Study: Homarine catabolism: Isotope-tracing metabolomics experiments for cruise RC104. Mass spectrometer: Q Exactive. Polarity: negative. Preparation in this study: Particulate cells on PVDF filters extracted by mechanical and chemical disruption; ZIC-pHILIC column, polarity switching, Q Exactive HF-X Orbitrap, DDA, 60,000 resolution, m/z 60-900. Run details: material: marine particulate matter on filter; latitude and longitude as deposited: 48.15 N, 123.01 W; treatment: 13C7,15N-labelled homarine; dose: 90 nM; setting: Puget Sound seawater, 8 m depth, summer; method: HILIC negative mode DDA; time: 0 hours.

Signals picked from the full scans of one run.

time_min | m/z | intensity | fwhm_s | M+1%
21.09 | 172.0507 | 1.6e4 | 8 | -
21.09 | 229.0840 | 1.3e4 | 11 | -
21.09 | 124.0392 | 1.2e4 | 9 | -
21.12 | 242.9328 | 1.4e4 | 43 | -
21.12 | 265.9095 | 1.4e4 | 14 | -
21.12 | 340.9160 | 1.3e4 | 15 | -
21.14 | 69.0081 | 5.6e4 | 14 | -
21.14 | 178.0613 | 4.0e4 | 11 | -
21.14 | 94.0033 | 4.0e4 | 8 | -
21.14 | 174.0664 | 3.9e4 | 7 | -
21.14 | 67.0288 | 3.7e4 | 8 | -
21.14 | 159.0303 | 3.1e4 | 8 | -
21.14 | 184.0620 | 2.7e4 | 20 | -
21.14 | 112.0504 | 2.6e4 | 12 | -
21.14 | 200.0569 | 2.2e4 | 23 | -
21.14 | 118.0034 | 2.0e4 | 62 | -
21.14 | 192.0771 | 1.8e4 | 8 | -
21.14 | 93.0445 | 1.8e4 | 26 | -
21.14 | 167.0565 | 1.7e4 | 19 | -
21.14 | 136.0141 | 1.6e4 | 9 | -
21.14 | 143.0352 | 1.6e4 | 26 | -
21.14 | 108.0442 | 1.6e4 | 18 | -
21.14 | 96.0441 | 1.6e4 | 38 | -
21.14 | 181.0722 | 1.6e4 | 14 | -
21.14 | 137.0709 | 1.6e4 | 11 | -
21.14 | 122.0711 | 1.6e4 | 80 | -
21.14 | 143.0451 | 1.5e4 | 20 | -
21.14 | 230.1042 | 1.4e4 | 14 | -
21.14 | 146.0461 | 1.3e4 | 19 | -
21.14 | 225.0887 | 1.3e4 | 12 | -
21.14 | 154.9801 | 1.1e4 | 10 | -
21.16 | 61.0166 | 6.7e4 | 7 | -
21.16 | 194.9693 | 1.9e4 | 71 | -
21.16 | 176.0569 | 1.8e4 | 35 | -
21.16 | 261.9129 | 1.5e4 | 9 | -
21.16 | 208.9366 | 1.5e4 | 11 | -
21.19 | 92.9660 | 2.0e4 | 33 | -
21.20 | 211.9113 | 3.5e4 | 9 | -
21.20 | 208.9492 | 3.4e4 | 40 | -
21.20 | 203.9280 | 1.3e4 | 18 | -
21.20 | 135.0382 | 1.3e4 | 13 | -
21.20 | 74.9884 | 1.2e4 | 23 | -
21.20 | 235.1209 | 1.2e4 | 23 | -
21.23 | 212.2360 | 3.0e4 | 16 | -
21.23 | 184.0066 | 1.8e4 | 15 | -
21.26 | 263.9115 | 2.7e4 | 13 | -
21.26 | 251.9206 | 1.5e4 | 13 | -
21.29 | 61.0359 | 4.0e4 | 18 | -
21.29 | 121.0282 | 3.5e4 | 36 | -
21.29 | 147.0552 | 1.6e4 | 48 | -
21.29 | 227.0573 | 1.5e4 | 88 | -
21.29 | 61.0260 | 1.4e4 | 8 | -
21.29 | 212.3619 | 1.2e4 | 14 | -
21.31 | 249.9658 | 1.4e4 | 17 | -
21.31 | 92.9743 | 1.2e4 | 21 | -
21.31 | 272.8997 | 1.2e4 | 10 | -
21.33 | 157.0107 | 2.4e4 | 17 | -
21.33 | 268.9645 | 1.3e4 | 12 | -
21.33 | 143.0702 | 1.3e4 | 9 | -
21.33 | 179.9412 | 1.1e4 | 21 | -
21.36 | 304.8971 | 1.1e4 | 17 | -
21.38 | 264.9103 | 1.7e4 | 39 | -
21.38 | 218.0680 | 1.3e4 | 26 | -
21.38 | 284.2674 | 1.2e4 | 26 | -
21.40 | 212.0185 | 2.3e4 | 17 | -
21.40 | 300.9238 | 2.1e4 | 17 | -
21.40 | 61.0028 | 1.8e4 | 35 | -
21.40 | 232.9643 | 1.7e4 | 18 | -
21.40 | 96.0190 | 1.3e4 | 7 | -
21.40 | 311.3977 | 1.3e4 | 10 | -
21.42 | 182.0563 | 1.7e4 | 11 | -
21.42 | 154.9588 | 1.6e4 | 24 | -
21.42 | 143.0352 | 1.5e4 | 26 | -
21.42 | 229.0841 | 1.3e4 | 10 | -
21.44 | 176.0820 | 2.0e4 | 16 | -
21.44 | 72.9918 | 1.8e4 | 33 | -
21.44 | 85.0030 | 1.7e4 | 48 | -
21.44 | 109.0031 | 1.1e4 | 12 | -
21.47 | 183.0668 | 2.6e4 | 15 | -
21.47 | 123.0381 | 1.7e4 | 73 | -
21.47 | 155.0353 | 1.2e4 | 10 | -
21.49 | 61.0168 | 7.5e4 | 13 | -
21.49 | 211.9115 | 2.3e4 | 9 | -
21.49 | 133.9435 | 1.5e4 | 13 | -
21.51 | 206.1622 | 1.4e4 | 25 | -
21.51 | 61.0040 | 1.3e4 | 37 | -
21.51 | 207.9485 | 1.2e4 | 12 | -
21.53 | 121.0282 | 3.4e4 | 17 | -
21.53 | 156.9073 | 2.2e4 | 42 | -
21.53 | 255.9227 | 2.0e4 | 40 | -
21.55 | 219.0882 | 1.8e4 | 78 | -
21.55 | 207.0882 | 1.3e4 | 36 | -
21.55 | 124.0391 | 1.2e4 | 13 | -
21.57 | 150.9584 | 4.2e4 | 51 | -
21.57 | 250.9627 | 1.5e4 | 30 | -
21.57 | 274.9091 | 1.4e4 | 16 | -
21.57 | 166.9514 | 1.4e4 | 21 | -
21.59 | 93.0274 | 1.6e4 | 12 | -
21.59 | 312.3969 | 1.4e4 | 30 | -
21.59 | 218.0679 | 1.4e4 | 6 | -
21.59 | 220.0834 | 1.3e4 | 13 | -
21.61 | 212.0169 | 3.0e4 | 21 | -
21.61 | 318.8862 | 1.8e4 | 26 | -
21.61 | 212.0256 | 1.5e4 | 45 | -
21.61 | 311.8965 | 1.3e4 | 8 | -
21.61 | 61.0088 | 1.1e4 | 8 | -
21.64 | 61.1146 | 6.7e4 | 11 | -
21.64 | 261.9129 | 2.1e4 | 50 | -
21.64 | 61.0259 | 2.0e4 | 52 | -
21.64 | 264.4120 | 1.6e4 | 27 | -
21.64 | 232.9642 | 1.2e4 | 8 | -
21.66 | 71.0125 | 1.3e4 | 25 | -
21.66 | 167.0565 | 1.1e4 | 15 | -
21.68 | 119.0477 | 1.6e4 | 7 | -
21.68 | 164.0649 | 1.4e4 | 43 | -
21.72 | 126.0185 | 2.1e4 | 13 | -
21.74 | 119.0351 | 2.2e4 | 28 | -
21.74 | 178.0725 | 1.9e4 | 6 | -
21.74 | 190.0614 | 1.8e4 | 40 | -
21.74 | 254.9126 | 1.6e4 | 20 | -
21.74 | 230.1042 | 1.6e4 | 27 | -
21.74 | 112.9980 | 1.5e4 | 23 | -
21.74 | 146.0461 | 1.4e4 | 26 | -
21.76 | 211.9113 | 2.8e4 | 21 | -
21.76 | 212.2365 | 2.7e4 | 14 | -
21.76 | 212.0185 | 2.6e4 | 13 | -
21.76 | 231.9676 | 1.3e4 | 17 | -
21.78 | 165.0408 | 1.6e4 | 17 | -
21.78 | 253.9243 | 1.4e4 | 13 | -
21.78 | 237.1239 | 1.3e4 | 26 | -
21.78 | 192.9755 | 1.2e4 | 17 | -
21.78 | 243.0997 | 1.1e4 | 14 | -
21.78 | 121.0032 | 1.1e4 | 14 | -
21.81 | 180.0405 | 1.6e4 | 13 | -
21.81 | 61.0026 | 1.3e4 | 27 | -
21.81 | 262.4136 | 1.1e4 | 13 | -
21.83 | 85.0030 | 1.8e4 | 16 | -
21.83 | 122.0235 | 1.6e4 | 56 | -
21.83 | 209.0673 | 1.3e4 | 24 | -
21.83 | 93.0275 | 1.3e4 | 14 | -
21.85 | 143.0451 | 1.4e4 | 52 | -
21.85 | 82.0478 | 1.3e4 | 50 | -
21.85 | 199.1696 | 1.2e4 | 17 | -
21.87 | 271.9004 | 1.5e4 | 24 | -
21.89 | 232.0835 | 1.7e4 | 36 | -
21.89 | 107.0601 | 1.7e4 | 31 | -
21.89 | 139.0614 | 1.3e4 | 23 | -
21.89 | 151.0695 | 1.1e4 | 25 | -
21.91 | 211.2793 | 3.6e4 | 5 | -
21.91 | 340.9162 | 2.0e4 | 41 | -
21.91 | 249.9659 | 1.4e4 | 12 | -
21.94 | 157.0105 | 1.9e4 | 8 | -
21.94 | 296.8975 | 1.8e4 | 14 | -
21.94 | 154.9588 | 1.3e4 | 10 | -
21.94 | 149.0822 | 1.1e4 | 16 | -
21.96 | 107.0367 | 3.0e4 | 10 | -
21.96 | 118.0034 | 2.0e4 | 54 | -
21.96 | 254.4243 | 1.5e4 | 9 | -
21.96 | 153.0659 | 1.4e4 | 30 | -
21.96 | 164.0568 | 1.4e4 | 12 | -
21.96 | 127.0137 | 1.3e4 | 28 | -
21.98 | 211.0665 | 1.5e4 | 9 | -
21.98 | 92.9743 | 1.4e4 | 30 | -
21.98 | 166.9513 | 1.3e4 | 13 | -
21.98 | 211.0731 | 1.3e4 | 9 | -
22.00 | 208.9492 | 3.2e4 | 23 | -
22.00 | 189.0409 | 2.0e4 | 18 | -
22.00 | 112.0027 | 1.8e4 | 37 | -
22.00 | 165.0407 | 1.3e4 | 14 | -
22.00 | 137.0709 | 1.2e4 | 37 | -
22.02 | 61.0359 | 3.1e4 | 10 | -
22.02 | 100.9888 | 1.4e4 | 19 | -
22.02 | 235.1210 | 1.3e4 | 11 | -
22.05 | 215.9930 | 2.1e4 | 39 | -
22.06 | 150.9584 | 4.1e4 | 27 | -
22.06 | 212.8763 | 2.4e4 | 17 | -
22.06 | 224.9346 | 2.0e4 | 12 | -
22.06 | 256.2360 | 1.9e4 | 86 | -
22.06 | 311.8965 | 1.7e4 | 16 | -
22.06 | 96.0271 | 1.3e4 | 9 | -
22.06 | 206.0678 | 1.2e4 | 6 | -
22.06 | 192.9755 | 1.2e4 | 8 | -
22.09 | 264.4119 | 1.9e4 | 25 | -
22.09 | 230.9542 | 1.8e4 | 14 | -
22.09 | 88.0027 | 1.7e4 | 111 | -
22.09 | 169.0510 | 1.6e4 | 68 | -
22.09 | 293.1755 | 1.4e4 | 17 | -
22.09 | 61.0020 | 1.4e4 | 22 | -
22.09 | 102.0183 | 1.4e4 | 21 | -
22.09 | 232.9238 | 1.2e4 | 15 | -
22.11 | 90.0084 | 8.1e4 | 39 | -
22.11 | 121.0588 | 1.8e4 | 26 | -
22.11 | 106.0478 | 1.7e4 | 43 | -
22.11 | 250.9626 | 1.6e4 | 14 | -
22.11 | 121.0031 | 1.3e4 | 10 | -
22.11 | 244.9249 | 1.2e4 | 8 | -
22.13 | 207.0882 | 1.6e4 | 7 | -
22.13 | 188.0933 | 1.1e4 | 17 | -
22.15 | 208.9491 | 3.2e4 | 12 | -
22.15 | 217.0724 | 2.5e4 | 43 | -
